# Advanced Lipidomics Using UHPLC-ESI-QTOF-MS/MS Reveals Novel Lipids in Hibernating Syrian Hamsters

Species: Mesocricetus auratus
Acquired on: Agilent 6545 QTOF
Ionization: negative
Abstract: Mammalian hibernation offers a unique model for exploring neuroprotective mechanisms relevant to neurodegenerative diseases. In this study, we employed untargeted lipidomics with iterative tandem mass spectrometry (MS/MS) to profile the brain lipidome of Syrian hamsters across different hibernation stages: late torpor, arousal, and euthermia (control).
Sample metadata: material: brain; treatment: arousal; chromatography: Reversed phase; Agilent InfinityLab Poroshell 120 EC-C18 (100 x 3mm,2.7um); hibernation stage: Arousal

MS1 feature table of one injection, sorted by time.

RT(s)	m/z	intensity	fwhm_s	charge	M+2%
544	890.559	1.2e3	10	-	-
544	817.573	1.4e3	12	-	-
545	1526.137	5.5e3	8	1	49
545	1608.140	2.3e3	8	1	41
545	958.587	2.2e3	12	-	-
545	818.572	5.6e3	9	-	-
545	768.532	2.4e3	12	1	50
546	639.567	9.6e2	22	-	-
547	729.468	2.2e3	13	1	-
547	718.538	1.3e3	13	-	-
547	688.547	9.9e2	9	-	-
547	801.563	1.2e3	11	1	-
548	1038.584	4.5e3	14	-	-
548	832.534	2.0e3	12	1	-
548	1482.088	1.7e3	8	1	-
549	804.574	1.5e3	9	-	-
549	1522.104	1.2e3	8	1	-
549	889.625	1.8e3	7	1	-
549	1120.586	1.3e3	14	-	-
550	768.599	6.3e3	8	-	-
550	913.537	1.7e3	8	1	-
550	828.619	1.7e3	8	-	-
550	856.536	1.6e3	30	1	-
550	833.452	1.6e3	12	-	-
550	850.534	1.2e3	14	-	-
550	840.609	3.0e3	7	1	-
550	396.392	2.5e3	28	-	-
550	1039.587	2.2e3	14	1	-
550	896.559	1.5e3	14	1	-
551	892.529	3.3e3	9	-	-
551	994.536	1.4e3	7	1	45
551	831.593	1.3e3	6	-	-
551	810.526	8.3e3	11	1	-
551	888.623	3.2e3	7	-	-
551	769.602	3.0e3	10	-	-
551	912.533	2.6e3	9	-	-
551	687.544	1.7e3	12	-	-
552	760.527	1.3e3	11	-	-
552	805.578	9.3e2	8	-	-
552	152.991	2.1e3	8	-	-
552	893.532	1.8e3	8	1	-
552	628.550	1.5e3	6	1	-
552	974.532	1.4e3	9	-	-
553	395.389	8.1e3	30	-	-
553	868.608	3.8e3	16	-	-
553	791.598	1.9e3	5	-	-
553	864.610	1.5e3	10	1	38
553	1553.153	1.2e3	7	1	-
554	398.265	7.9e3	250	-	-
554	764.564	3.5e3	9	-	-
554	894.613	2.9e3	9	-	-
554	772.590	1.3e3	10	-	-
554	1056.611	1.0e3	7	1	-
555	812.603	7.4e3	9	1	-
555	840.582	4.5e3	8	1	-
555	790.588	4.3e3	6	-	-
555	983.017	1.9e3	2	-	-
555	974.609	2.7e3	8	1	28
555	811.606	1.9e3	8	-	-
555	869.612	1.8e3	17	1	-
555	1552.150	1.3e3	7	-	-
556	795.550	1.6e3	16	-	-
556	765.566	1.5e3	10	1	-
556	1548.119	9.4e2	17	-	-
557	741.525	1.5e3	13	-	-
558	168.971	5.1e3	36	-	-
558	647.539	2.8e3	13	-	-
558	582.525	1.3e3	6	1	-
558	1549.123	1.0e3	16	-	-
559	740.522	2.9e3	11	-	-
559	822.570	1.7e3	18	-	-
559	646.551	1.3e3	10	-	-
560	608.524	4.5e3	9	1	15
560	846.791	1.7e3	8	1	21
560	628.529	1.4e3	10	1	-
560	798.580	1.4e3	16	-	-
560	508.356	1.1e3	39	1	-
561	796.549	1.4e3	32	-	-
561	854.726	1.0e3	10	-	-
561	1660.170	3.7e3	13	1	-
561	123.968	1.4e3	16	-	-
562	843.589	2.2e3	16	-	-
562	581.393	1.6e3	51	-	-
562	745.557	1.1e3	14	-	-
562	579.393	7.5e3	57	-	-
562	621.473	5.9e3	22	-	-
562	840.710	1.2e3	12	-	-
562	842.589	1.0e3	13	-	-
562	1663.175	9.3e2	11	-	-
563	590.512	9.8e2	12	-	-
563	772.526	1.3e3	9	1	-
564	774.543	3.1e3	10	-	-
564	744.553	2.2e3	16	-	-
564	690.507	2.9e3	8	1	14
564	822.599	2.3e3	14	1	-
564	1662.175	2.1e3	12	-	-
564	916.571	1.2e3	19	-	-
565	794.548	3.3e3	17	-	-
565	167.975	1.8e3	12	-	-
565	882.546	9.7e2	19	-	-
